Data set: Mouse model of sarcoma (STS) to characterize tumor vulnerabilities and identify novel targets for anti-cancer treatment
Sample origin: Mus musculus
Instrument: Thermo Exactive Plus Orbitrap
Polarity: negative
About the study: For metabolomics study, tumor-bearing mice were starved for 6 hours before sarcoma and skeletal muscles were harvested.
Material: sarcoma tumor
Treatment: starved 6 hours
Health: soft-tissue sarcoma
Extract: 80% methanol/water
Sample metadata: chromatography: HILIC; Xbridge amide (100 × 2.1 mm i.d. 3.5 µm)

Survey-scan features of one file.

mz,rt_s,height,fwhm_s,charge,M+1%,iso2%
341.080,242,1.3e4,12,-,-,-
126.056,242,9.3e3,22,-,-,-
196.029,242,8.4e3,8,-,-,-
90.621,242,7.6e3,15,-,-,-
792.600,242,7.5e3,13,-,-,-
112.047,243,4.0e4,8,-,-,-
82.030,243,1.7e4,19,-,-,-
90.028,245,3.3e5,34,-,-,-
151.026,245,1.7e5,6,-,-,-
71.014,245,7.8e4,6,-,-,-
95.980,245,2.3e4,76,-,-,-
826.563,245,2.0e4,35,1,51,-
122.025,245,2.0e4,19,-,-,-
243.046,245,1.1e4,10,-,-,-
124.040,245,9.1e3,21,-,-,-
168.034,245,8.7e3,18,-,-,-
238.050,245,8.1e3,12,-,-,-
333.094,246,1.4e5,18,1,14,-
281.036,246,8.1e4,17,-,-,-
152.035,246,4.0e4,18,-,-,-
120.020,246,1.0e4,111,-,-,-
182.046,246,8.3e3,12,-,-,-
77.970,246,7.5e3,28,-,-,-
303.084,247,1.2e5,18,-,-,-
76.970,247,8.4e4,31,-,-,-
787.601,247,3.3e4,26,-,-,-
106.041,247,2.5e4,86,-,-,-
112.041,247,1.5e4,25,-,-,-
112.064,247,1.1e4,17,-,-,-
90.510,247,9.8e3,5,-,-,-
289.068,247,9.4e3,9,-,-,-
112.999,247,8.1e3,9,-,-,-
110.025,249,1.2e5,18,1,7,20
200.056,249,1.1e5,18,1,10,-
202.072,249,5.2e4,24,-,-,-
112.056,249,5.0e4,21,1,11,17
135.050,249,3.1e4,27,-,-,-
162.042,249,3.1e4,28,-,-,-
140.035,249,2.7e4,18,-,-,-
96.067,249,2.7e4,22,-,-,-
244.060,249,2.6e4,18,-,-,-
120.017,249,1.5e4,77,-,-,-
358.297,249,1.4e4,13,-,-,-
138.020,249,1.4e4,183,-,-,-
325.066,249,1.3e4,17,-,-,-
112.090,249,1.0e4,21,-,-,-
871.594,249,9.7e3,17,-,-,-
94.030,249,9.3e3,23,-,-,-
241.031,249,8.1e3,30,-,-,-
110.036,250,3.1e4,23,-,-,-
137.047,250,9.5e3,16,-,-,-
112.059,250,8.3e3,13,-,-,-
152.029,252,3.0e5,6,-,-,-
105.019,252,1.6e5,26,-,-,-
115.004,252,1.2e5,26,-,-,-
87.009,252,1.1e5,18,-,-,-
114.024,252,8.8e3,23,-,-,-
87.045,254,1.1e5,18,-,-,-
76.970,254,8.6e4,6,-,-,-
113.049,254,8.5e4,17,1,6,-
103.040,254,8.0e4,151,-,-,-
157.037,254,6.8e4,4,-,-,-
71.014,254,6.8e4,14,-,-,-
121.029,254,6.0e4,44,-,-,-
267.109,254,3.6e4,23,-,-,-
256.094,254,2.2e4,24,-,-,-
327.115,254,2.2e4,19,-,-,-
207.087,254,1.9e4,26,-,-,-
123.056,254,1.6e4,201,-,-,-
788.604,254,1.4e4,26,-,-,-
187.134,254,1.3e4,17,-,-,-
93.400,254,1.3e4,23,-,-,-
895.594,254,7.6e3,50,-,-,-
153.030,256,3.3e4,25,-,-,-
326.111,258,1.6e5,21,-,-,-
266.089,258,8.3e4,19,-,-,-
76.970,258,8.0e4,53,-,-,-
151.021,258,5.3e4,16,-,-,-
866.556,258,4.0e4,34,1,76,-
151.018,258,2.1e4,23,-,-,-
172.958,258,2.1e4,70,-,-,-
179.038,258,1.9e4,176,-,-,-
203.989,258,1.9e4,181,-,-,-
151.016,258,1.4e4,18,-,-,-
740.351,258,1.0e4,22,-,-,-
121.014,258,9.4e3,34,-,-,-
168.030,258,8.3e3,35,-,-,-
251.079,259,2.2e5,21,1,12,-
152.023,259,1.1e5,20,1,7,-
96.179,259,2.1e4,14,-,-,-
110.044,259,9.1e3,27,-,-,-
111.000,259,8.5e3,111,-,-,-
313.079,259,7.2e3,25,-,-,-
165.041,260,7.6e4,62,-,-,-
108.020,260,6.8e4,20,-,-,-
239.060,260,3.5e4,39,-,-,-
852.580,260,1.8e4,22,1,55,-
302.066,260,1.2e4,12,-,-,-
117.929,260,1.1e4,82,-,-,-
139.984,261,2.4e5,14,-,-,-
840.543,261,1.4e4,24,-,-,-
149.010,261,9.5e3,20,-,-,-
158.034,263,7.9e4,7,-,-,-
164.058,264,1.0e5,17,1,7,-
151.033,264,4.7e4,17,-,-,-
790.531,264,1.1e4,5,1,78,-
823.447,264,1.0e4,17,-,-,-
310.116,264,7.5e3,21,-,-,-
246.081,265,7.5e4,20,1,14,-
96.067,265,5.8e4,18,-,-,-
157.031,265,5.1e4,19,-,-,-
223.028,265,2.0e4,28,-,-,-
84.009,265,1.9e4,21,-,-,-
157.045,265,1.5e4,13,-,-,-
179.019,265,1.3e4,19,-,-,-
157.025,265,1.3e4,15,-,-,-
331.053,265,9.5e3,12,-,-,-
218.122,265,9.2e3,20,-,-,-
150.965,265,8.5e3,21,-,-,-
864.668,265,7.9e3,12,-,-,-
158.034,267,1.0e5,7,1,5,-
193.013,267,1.3e4,13,-,-,-
140.010,268,1.2e5,16,-,-,-
71.014,268,5.3e4,68,-,-,-
185.155,268,3.7e4,205,-,-,-
174.041,268,2.0e4,20,-,-,-
335.110,268,1.4e4,21,-,-,-
214.995,268,1.2e4,15,-,-,-
315.081,268,1.2e4,11,-,-,-
115.028,268,1.1e4,17,-,-,-
247.068,268,7.8e3,15,-,-,-
139.985,269,2.2e5,23,-,-,-
762.513,269,1.8e5,39,1,45,-
305.099,269,5.9e4,20,1,12,-
239.040,269,5.0e4,17,-,-,-
337.063,269,4.8e4,12,-,-,-
281.055,269,3.5e4,19,-,-,-
155.046,269,1.7e4,23,-,-,-
163.113,269,1.7e4,174,-,-,-
269.050,269,1.6e4,17,-,-,-
109.052,269,1.6e4,168,-,-,-
71.025,269,1.5e4,15,-,-,-
283.052,269,1.0e4,17,-,-,-
211.040,269,9.6e3,45,-,-,-
720.358,269,9.6e3,68,-,-,-
115.076,271,8.6e4,8,-,-,-
131.035,271,2.9e4,85,-,-,-
141.980,271,2.4e4,30,-,-,-
828.579,271,1.2e4,45,-,-,-
89.016,271,8.6e3,5,-,-,-
296.100,275,3.6e4,28,-,-,-
257.078,279,2.5e4,23,-,-,-
115.076,280,1.1e5,18,1,7,-
890.596,280,9.4e4,45,1,53,-
158.119,280,7.6e4,22,1,8,-
764.551,280,1.5e4,31,-,-,-
738.348,282,9.2e4,106,-,-,-
788.527,282,6.4e4,42,1,48,-
240.099,282,2.0e4,24,-,-,-
165.077,282,8.0e3,28,-,-,-
766.382,288,4.2e4,93,1,37,-
89.027,288,2.7e4,16,-,-,-
110.036,288,2.4e4,24,-,-,-
93.512,288,1.7e4,11,-,-,-
90.734,288,1.4e4,9,-,-,-
299.125,288,8.5e3,26,-,-,-
765.554,288,7.8e3,33,-,-,-
710.318,289,1.6e5,85,-,-,-
157.123,289,1.3e5,47,-,-,-
155.002,289,8.2e4,23,-,-,-
739.352,289,3.3e4,106,-,-,-
794.412,289,3.2e4,107,-,-,-
843.562,289,1.3e4,21,-,-,-
712.321,289,1.1e4,85,-,-,-
135.066,290,1.6e4,33,-,-,-
256.134,292,8.5e3,6,-,-,-
848.587,295,2.4e4,42,1,65,-
850.476,295,1.3e4,115,-,-,-
790.565,296,2.3e5,44,1,48,13
117.046,296,1.2e5,6,1,6,-
210.104,296,1.1e5,6,1,11,-
711.321,296,5.3e4,85,-,-,-
93.400,296,4.7e4,27,-,-,-
93.512,296,1.9e4,16,-,-,-
359.146,296,1.7e4,27,-,-,-
98.036,296,1.3e4,21,-,-,-
270.125,296,1.2e4,7,-,-,-
90.845,296,1.1e4,11,-,-,-
93.399,296,8.7e3,24,-,-,-
87.843,296,8.5e3,33,-,-,-
227.087,300,2.3e4,27,-,-,-
96.291,302,7.7e3,28,-,-,-
866.595,303,2.5e5,80,1,53,-
226.083,305,2.3e5,25,-,-,-
746.516,305,1.4e5,37,1,51,-
286.105,305,3.5e4,25,-,-,-
795.416,305,1.4e4,101,-,-,-
125.900,305,7.5e3,29,-,-,-
90.732,306,1.2e4,17,-,-,-
196.025,307,1.1e4,70,-,-,-
766.538,307,1.0e4,44,-,-,-
168.041,307,9.1e3,19,-,-,-
114.936,309,6.8e4,7,-,-,-
157.123,310,1.3e5,17,-,-,-
90.734,310,6.3e4,7,-,-,-
193.072,310,4.9e4,29,1,10,-
121.051,310,3.5e4,28,-,-,-
738.511,310,2.8e4,37,1,48,-
181.072,310,2.5e4,27,-,-,-
822.443,310,2.1e4,130,-,-,-
764.525,312,2.8e4,43,1,48,-
160.062,312,2.3e4,15,-,-,-
238.087,312,2.2e4,25,1,20,-
89.027,313,1.9e4,19,-,-,-
253.093,317,9.2e4,29,1,11,-
155.002,317,7.3e4,15,-,-,-
114.936,317,5.9e4,11,-,-,-
93.512,317,8.8e3,15,-,-,-
157.123,318,1.4e5,14,-,-,-
268.071,318,6.2e4,26,-,-,-
349.077,318,5.6e4,26,-,-,-
772.533,318,3.9e4,39,1,61,-
714.511,318,2.1e4,46,-,-,-
92.025,318,1.6e4,32,-,-,-
535.154,320,3.1e4,19,1,28,-
289.055,320,1.4e4,28,-,-,-
816.660,320,9.3e3,19,-,-,-
267.089,321,4.0e4,28,-,-,-
303.050,321,2.7e4,28,1,16,32
365.051,321,7.2e3,22,-,-,-
269.078,323,7.3e4,26,-,-,-
803.568,323,1.2e4,74,-,-,-
350.081,323,8.9e3,26,-,-,-
125.900,323,8.1e3,6,-,-,-
793.540,325,8.2e3,91,-,-,-
150.042,327,1.2e5,7,-,-,-
267.050,327,1.0e4,24,-,-,-
267.059,328,5.0e4,26,-,-,-
136.028,328,7.5e3,33,-,-,-
878.596,330,8.3e3,71,-,-,-
165.077,331,4.2e4,31,-,-,-
139.026,331,1.3e4,47,-,-,-
90.734,332,9.3e4,29,-,-,-
723.520,332,1.8e4,51,-,-,-
170.057,332,1.2e4,27,-,-,-
846.591,332,7.8e3,46,1,65,-
150.042,334,1.6e5,14,1,5,-
789.617,334,7.8e4,53,1,49,11
182.032,334,6.9e4,38,1,6,-
90.845,334,3.5e4,29,-,-,-
802.564,334,2.6e4,65,-,-,-
116.035,334,1.9e4,17,-,-,-
740.526,334,1.8e4,46,1,59,-
742.537,334,1.5e4,47,-,-,-
792.539,334,1.4e4,107,-,-,-
159.103,334,1.3e4,35,-,-,-
133.016,334,1.3e4,14,-,-,-
715.515,334,9.3e3,43,-,-,-
221.093,335,9.5e3,17,-,-,-
137.036,338,1.6e5,17,1,7,3
93.046,338,9.8e4,17,1,6,-
266.090,339,2.5e5,24,1,13,-
101.061,339,9.6e4,40,1,8,-
144.103,339,1.4e4,31,-,-,-
819.559,341,1.3e4,60,-,-,-
130.051,341,8.6e3,23,-,-,-
150.056,342,7.2e3,40,-,-,-
825.588,347,1.0e4,50,-,-,-
129.019,348,6.3e4,9,-,-,-
147.066,348,1.5e4,22,-,-,-
256.094,348,1.4e4,27,-,-,-
223.094,348,9.2e3,10,-,-,-
136.034,349,8.8e3,22,-,-,-
93.624,352,1.7e4,31,-,-,-
748.534,354,3.8e4,58,1,54,-
722.516,354,3.8e4,52,-,-,-
165.065,354,1.4e4,28,-,-,-
850.602,354,1.3e4,53,-,-,-
173.072,354,1.3e4,16,-,-,-
778.566,354,1.1e4,61,-,-,-
309.113,355,4.5e4,16,1,13,-
824.585,355,1.9e4,49,-,-,-
163.068,355,8.0e3,23,-,-,-
121.029,357,6.4e4,107,-,-,-
125.900,357,7.5e3,42,-,-,-
163.056,358,1.1e4,26,-,-,-
210.070,358,7.5e3,26,-,-,-
143.035,360,8.9e3,29,-,-,-
163.069,360,8.3e3,18,-,-,-
125.024,360,7.9e3,52,-,-,-
199.038,361,1.2e5,26,-,-,-
201.035,361,3.7e4,28,-,-,-
156.103,361,1.3e4,25,-,-,-
113.024,363,3.4e4,32,-,-,-
245.064,363,3.1e4,28,-,-,-
223.071,363,1.6e4,28,-,-,-
209.067,364,8.3e4,29,-,-,-
155.002,364,8.2e4,62,-,-,-
327.130,364,2.3e4,25,1,16,-
236.079,364,2.0e4,31,-,-,-
129.019,365,7.4e4,34,-,-,-
200.041,365,8.6e3,28,-,-,-
157.123,368,1.4e5,55,-,-,-
854.596,368,2.5e4,42,1,57,-
251.104,368,8.4e3,15,-,-,-
804.580,370,4.7e4,43,1,49,-
826.600,370,2.2e4,42,1,53,-
800.585,370,2.1e4,41,1,50,-
259.023,370,1.3e4,28,-,-,-
99.056,370,1.1e4,84,-,-,-
698.516,370,9.1e3,39,1,53,-
852.618,371,2.0e4,42,-,-,-
185.022,371,1.4e4,16,-,-,-
116.972,371,7.2e3,81,-,-,-
164.072,373,7.4e4,4,-,-,-
152.047,376,1.0e4,26,-,-,-
173.082,376,9.5e3,39,-,-,-
109.041,377,9.5e4,74,-,-,-
176.984,377,2.2e4,97,-,-,-
244.083,377,1.6e4,24,-,-,-
853.621,377,1.2e4,32,-,-,-
88.004,377,7.3e3,76,-,-,-
324.082,377,7.3e3,17,-,-,-
110.036,379,5.8e4,24,-,-,-
302.100,379,3.0e4,23,1,12,-
136.035,379,1.1e4,24,-,-,-
724.530,379,9.5e3,46,-,-,-
127.040,380,1.6e4,30,-,-,-
89.027,380,1.3e4,34,-,-,-
102.020,380,7.4e3,64,-,-,-
278.055,383,1.4e4,23,-,-,-
91.030,383,9.3e3,27,-,-,-
134.047,385,3.2e5,60,-,-,-
114.936,385,7.1e4,66,-,-,-
115.076,385,5.4e4,108,-,-,-
115.051,385,1.8e4,26,-,-,-
74.025,385,1.7e4,21,-,-,-
116.035,385,1.5e4,15,-,-,-
146.046,386,1.8e5,14,1,4,-
217.083,386,3.9e4,16,-,-,-
340.059,386,2.3e4,11,-,-,-
407.158,386,1.6e4,15,-,-,-
446.168,386,1.3e4,12,-,-,-
182.049,389,3.0e4,41,-,-,-
164.064,390,6.9e4,11,-,-,-
103.004,390,2.8e4,94,-,-,-
157.077,390,7.8e3,19,-,-,-
112.015,391,7.3e3,162,-,-,-
90.958,393,7.4e3,13,-,-,-
105.019,394,1.2e5,26,-,-,-
114.936,394,7.3e4,23,-,-,-
204.080,394,3.6e4,21,-,-,-
117.054,394,1.3e4,19,-,-,-
299.071,394,9.6e3,17,-,-,-
165.056,394,7.4e3,107,-,-,-
164.002,395,1.5e4,9,-,-,-
110.025,395,9.7e3,23,-,-,-
125.036,397,1.6e4,30,-,-,-
233.078,398,1.4e5,23,1,10,-
116.051,398,1.4e5,23,-,-,-
143.046,398,1.3e5,26,-,-,-
285.086,398,6.9e4,23,1,17,-
142.066,398,4.7e4,21,-,-,-
203.092,398,4.5e4,21,-,-,-
225.065,398,4.1e4,25,-,-,-
203.090,398,3.5e4,16,-,-,-
133.052,398,2.7e4,9,-,-,-
390.144,398,2.2e4,16,-,-,-
261.041,398,1.9e4,19,-,-,-
183.103,398,1.6e4,37,-,-,-
232.059,398,1.5e4,25,-,-,-
213.186,398,1.4e4,79,-,-,-
149.061,398,1.3e4,60,-,-,-
203.095,398,1.3e4,17,-,-,-
368.162,398,1.2e4,7,-,-,-
200.068,398,1.2e4,11,-,-,-
186.056,398,1.1e4,20,-,-,-
282.042,398,1.1e4,9,-,-,-
301.060,398,9.9e3,16,-,-,-
398.157,398,8.3e3,9,-,-,-
246.075,399,2.1e5,21,1,10,-
269.055,399,2.0e5,14,1,9,34
868.612,399,1.3e5,14,1,53,15
790.540,399,1.2e5,16,1,57,-
130.081,399,1.0e5,12,-,-,-
227.202,399,1.0e5,205,-,-,-
265.075,399,6.1e4,77,-,-,-
830.595,399,6.1e4,16,1,49,17
199.170,399,5.6e4,181,-,-,-
256.236,399,5.0e4,108,-,-,-
119.050,399,4.8e4,20,1,8,-
185.112,399,4.2e4,179,-,-,-
190.051,399,4.2e4,16,-,-,-
130.079,399,4.1e4,12,-,-,-
281.249,399,3.9e4,37,-,-,-
244.059,399,3.8e4,12,-,-,-
362.121,399,3.6e4,5,-,-,-
265.044,399,3.6e4,13,-,-,-
351.133,399,3.5e4,8,-,-,-
191.108,399,2.5e4,168,-,-,-
